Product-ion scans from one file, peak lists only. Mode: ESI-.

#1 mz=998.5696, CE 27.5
70.454 999
171.343 333
211.740 320
330.070 319
273.535 305
370.074 278
114.506 274

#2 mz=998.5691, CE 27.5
462.227 999
813.375 999
946.981 894
348.417 869
811.282 853
536.664 840
255.198 779
844.249 755

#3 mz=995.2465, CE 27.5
293.046 999
563.141 731
413.088 375
311.056 321
431.098 320
283.061 195
117.035 100
341.066 72
175.004 71
564.143 65
294.049 56
173.024 50
323.057 38
281.045 36
269.045 34
414.089 33
161.025 26
71.014 25
432.101 23
282.054 21
295.060 21
312.059 21
163.040 18
314.044 16
131.014 15
249.056 14
89.025 12
121.029 11
284.064 11
443.096 11
268.039 10

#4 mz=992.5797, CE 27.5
325.184 999
183.012 327
866.322 289
344.889 260
983.282 260
512.763 258
750.739 246
75.022 234

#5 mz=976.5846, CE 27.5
555.469 999
451.145 928
255.232 898
303.701 843

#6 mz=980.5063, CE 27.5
291.196 999
80.917 870
309.207 832
397.134 814
175.024 719
89.024 655
71.014 580
277.217 558
197.119 528
87.009 470
115.004 443
125.025 427
854.460 424
360.133 389
141.926 370
82.954 351
211.838 339
135.894 323
189.786 322

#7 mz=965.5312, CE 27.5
227.129 999
183.139 929
165.128 236
209.118 67
228.132 50
184.142 38
111.082 14
177.019 13
273.172 11

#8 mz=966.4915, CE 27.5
277.217 999
135.030 532
966.482 423
125.024 384
833.505 348
234.148 313
209.118 306
285.859 278
116.928 271
200.115 269
159.027 267
204.979 267
148.149 254

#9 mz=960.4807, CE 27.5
88.988 999
71.014 851
89.025 658
489.033 619
293.212 616
625.261 595
299.688 516
266.736 485
116.928 470

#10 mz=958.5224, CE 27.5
255.234 999
867.429 853
209.119 773
267.807 750
561.164 724
367.136 694
344.379 693
134.895 691
397.133 686
251.040 678
209.083 670
606.299 650
527.535 646
120.984 624

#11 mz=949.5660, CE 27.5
397.134 999
255.233 915
277.217 905
949.565 690
379.124 289
291.908 234
165.837 220
207.077 218

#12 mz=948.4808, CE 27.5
277.217 999
227.127 618
96.960 559
397.133 506
718.260 450
278.220 438
116.929 425
503.949 387
198.955 342

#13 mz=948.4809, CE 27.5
227.129 999
151.039 549
209.118 530
125.025 475
101.953 470
116.928 461
89.024 460
289.073 460
121.029 451
109.030 446
88.988 429
175.024 412
473.160 410
101.025 406
547.442 400

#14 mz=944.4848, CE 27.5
277.216 999
223.134 937
278.220 849
224.138 759
71.014 679
397.132 641
89.025 560
117.071 548
398.133 500
229.238 470
101.025 449
162.990 439
767.184 430
731.508 415
225.141 408
871.896 398
547.566 373
218.753 364
211.917 350

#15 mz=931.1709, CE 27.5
447.093 999
327.051 773
357.062 211
299.056 118
297.040 107
448.097 102
328.055 81
284.033 77
133.030 74
298.048 69
285.040 41
369.061 27
163.040 23
175.040 23
483.072 20
311.058 19
125.024 18
109.030 16
163.003 16
165.019 16
358.064 16
339.051 15
71.073 14
149.024 14
191.036 14
300.058 12
147.046 11
161.024 10
325.038 10

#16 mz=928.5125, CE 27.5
116.929 999
676.676 888
101.960 652
128.865 637
102.902 618
197.118 613

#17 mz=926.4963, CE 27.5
209.118 999
255.234 804
210.122 655
116.929 556
71.088 505
256.236 483
175.024 413
397.136 410
289.166 361
292.833 339
71.014 334
707.094 326
517.879 306
119.146 305
426.956 272
454.849 261
71.091 257
83.924 255
89.013 245

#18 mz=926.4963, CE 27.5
71.014 999
798.792 785
149.135 784
422.720 732
96.960 693
670.951 657
304.912 647
78.959 630
72.993 611
112.105 585

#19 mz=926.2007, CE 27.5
431.098 999
311.056 575
283.061 268
432.101 81
341.067 80
312.060 50
117.035 39
281.046 27
323.055 27
284.063 24
161.024 21
135.045 20
93.034 17
163.040 15
155.113 14
564.919 14
766.192 14
79.914 13
113.024 13
121.029 13
162.027 13
199.208 13
581.412 13
842.205 13
236.917 12

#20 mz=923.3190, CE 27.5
447.093 999
327.051 931
357.061 243
299.056 164
297.041 142
133.030 104
448.096 103
298.048 84
284.033 83
328.054 81
285.041 58
339.050 35
175.040 29
311.056 28
358.064 27
369.061 26
165.019 25
300.060 19
135.045 18
149.024 18
191.035 18
163.040 17
109.029 15
199.040 14
161.025 13
163.004 13
449.099 13
121.029 12
125.025 12
201.019 12
269.045 12
193.015 10
253.051 10
255.029 10

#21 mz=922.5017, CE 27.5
116.928 999
314.862 173
223.135 165
259.156 158
397.132 150
99.926 148
879.144 142
399.029 132
186.201 130
352.719 125
168.931 113

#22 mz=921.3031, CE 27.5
447.093 999
327.051 981
357.061 256
299.056 158
297.040 150
133.029 98
284.033 89
448.096 89
298.047 81
328.055 79
285.040 74
163.040 29
339.050 28
311.056 27
175.041 25
369.062 24
109.030 22
125.025 22
165.019 19
161.024 18
163.003 16
358.063 15
121.029 14
429.177 14
149.024 13
193.013 13
213.056 13
300.059 13
177.019 12
191.035 12
201.019 12
253.050 12
357.017 12
147.045 11
341.067 11
240.043 10

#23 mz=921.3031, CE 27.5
447.093 999
327.051 981
357.061 256
299.056 158
297.040 150
133.029 98
284.033 89
448.096 89
298.047 81
328.055 79
285.040 74
163.040 29
339.050 28
311.056 27
175.041 25
369.062 24
109.030 22
125.025 22
165.019 19
161.024 18
163.003 16
358.063 15
121.029 14
429.177 14
149.024 13
193.013 13
213.056 13
300.059 13
177.019 12
191.035 12
201.019 12
253.050 12
357.017 12
147.045 11
341.067 11
240.043 10

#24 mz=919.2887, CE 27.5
447.093 999
327.051 990
357.062 248
299.056 169
297.041 153
133.030 115
448.097 99
284.033 94
298.048 83
285.040 75
328.054 75
179.108 44
339.052 28
175.040 26
163.040 25
358.063 22
109.030 20
311.055 20
369.062 20
121.029 15
125.024 15
161.097 15
165.019 15
149.024 14
163.004 14
177.019 14
191.035 14
161.024 13
199.040 13
201.019 13
253.051 13
193.014 12
213.056 11
255.030 11
300.057 10

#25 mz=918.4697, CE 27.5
259.155 999
96.960 917
71.014 795
277.217 779
209.119 705
175.024 663
89.025 599
114.056 589
201.115 560
279.232 555
397.136 488
197.119 465
773.097 460
832.645 449
404.115 426
441.892 423
115.003 405
198.122 400

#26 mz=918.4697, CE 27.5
259.155 999
96.960 917
71.014 795
277.217 779
209.119 705
175.024 663
89.025 599
114.056 589
201.115 560
279.232 555
397.136 488
197.119 465
773.097 460
832.645 449
404.115 426
441.892 423
115.003 405
198.122 400

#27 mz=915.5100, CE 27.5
915.502 999
211.133 967
397.135 680
255.233 576
457.369 198
126.039 196
71.014 187
591.269 184
847.506 184
468.541 178
626.718 175
379.127 171
172.125 149
337.740 148
136.103 140
115.136 139
344.879 136

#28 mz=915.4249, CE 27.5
463.088 999
300.028 500
271.025 413
451.103 151
301.034 144
341.067 120
243.030 99
464.091 79
255.030 64
189.019 48
217.014 45
151.004 43
272.030 35
178.999 34
254.022 33
226.027 29
109.029 28
177.019 25
452.107 23
227.035 22
191.035 18
219.029 17
231.031 16
123.045 15
190.027 14
107.014 11
161.024 11
151.040 10
216.007 10
342.071 10

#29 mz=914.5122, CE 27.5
551.352 999
243.978 916
264.286 867

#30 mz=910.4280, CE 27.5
223.133 999
715.819 806
116.928 772
589.198 752
211.134 729
296.338 657
106.941 608
126.115 604
307.813 604
338.807 579
244.165 574
63.063 532

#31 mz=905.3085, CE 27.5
431.098 999
311.056 755
283.061 410
432.101 79
341.067 77
117.035 66
429.213 62
312.059 52
323.057 30
161.024 29
225.149 28
369.192 28
163.040 27
281.045 25
268.038 22
284.065 22
293.046 20
153.092 19
269.045 19
149.024 18
135.045 17
71.014 16
159.045 16
93.035 15
77.040 14
121.030 14
282.054 14
191.035 11
239.070 10

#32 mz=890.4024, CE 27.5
61.988 999
116.929 15

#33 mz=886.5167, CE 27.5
61.988 999

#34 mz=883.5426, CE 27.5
61.988 999
277.217 104
327.218 69
253.093 26
235.082 23
309.207 19
126.905 14
171.103 12
278.221 12
211.134 11
229.145 11
128.036 10

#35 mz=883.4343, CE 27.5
431.098 999
311.056 748
283.061 397
341.067 288
451.103 153
432.101 98
117.035 81
189.019 68
312.059 64
217.014 55
161.024 54
281.046 45
323.055 45
177.019 39
109.030 36
295.061 28
163.040 27
269.044 27
452.109 26
191.035 25
282.053 25
284.065 25
135.045 23
125.024 22
203.035 21
219.030 21
342.070 21
149.025 19
123.045 18
231.030 18
151.040 17
289.072 16
93.035 15
165.019 15
239.072 15
268.037 15

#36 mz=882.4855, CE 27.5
61.988 999
277.217 19
327.218 14

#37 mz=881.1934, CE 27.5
177.019 999
311.056 456
339.051 407
283.061 350
431.099 266
161.024 217
881.192 217
321.040 153
341.067 136
287.056 132
449.087 132
337.036 127
133.030 109
109.030 108
189.019 105
323.056 103
729.145 101
367.046 96
447.071 93
477.082 91
309.041 70
609.104 66
117.035 62
295.062 62
307.026 59
593.130 59
269.045 55
281.046 54
599.118 51
217.015 50
125.025 49
349.036 46
61.988 44
151.040 41
178.023 41
312.060 40

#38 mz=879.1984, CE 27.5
447.093 999
285.040 840
284.033 357
431.098 237
311.056 177
448.096 105
283.061 99
286.044 61
133.030 29
341.066 28
327.051 27
151.004 23
256.037 21
432.101 17
117.035 16
284.061 14
161.025 12
125.024 11
175.040 11
199.040 11
323.055 11
63.024 10
107.014 10
227.035 10
281.046 10

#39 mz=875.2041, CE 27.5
443.098 999
323.056 323
311.056 132
283.061 103
295.061 103
444.102 86
431.099 80
161.025 76
117.035 70
175.040 44
341.066 38
281.045 33
71.014 32
61.988 29
177.019 29
324.059 26
101.025 24
353.066 24
149.025 20
96.960 17
135.045 16
203.035 16
205.014 15
875.212 15
93.035 14
113.024 14
73.030 13
293.046 13
305.046 13
119.050 12
257.081 12
83.014 11
267.067 11
432.101 11
89.024 10
125.024 10

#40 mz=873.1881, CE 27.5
163.040 999
119.050 507
295.046 305
149.009 206
112.988 79
87.009 75
164.044 43
103.004 35
125.025 21
425.086 20
296.049 19
289.072 16
407.079 16
120.054 15
72.993 13
577.138 13

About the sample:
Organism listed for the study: Tamarindus indica
Mass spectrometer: Q Exactive
Project: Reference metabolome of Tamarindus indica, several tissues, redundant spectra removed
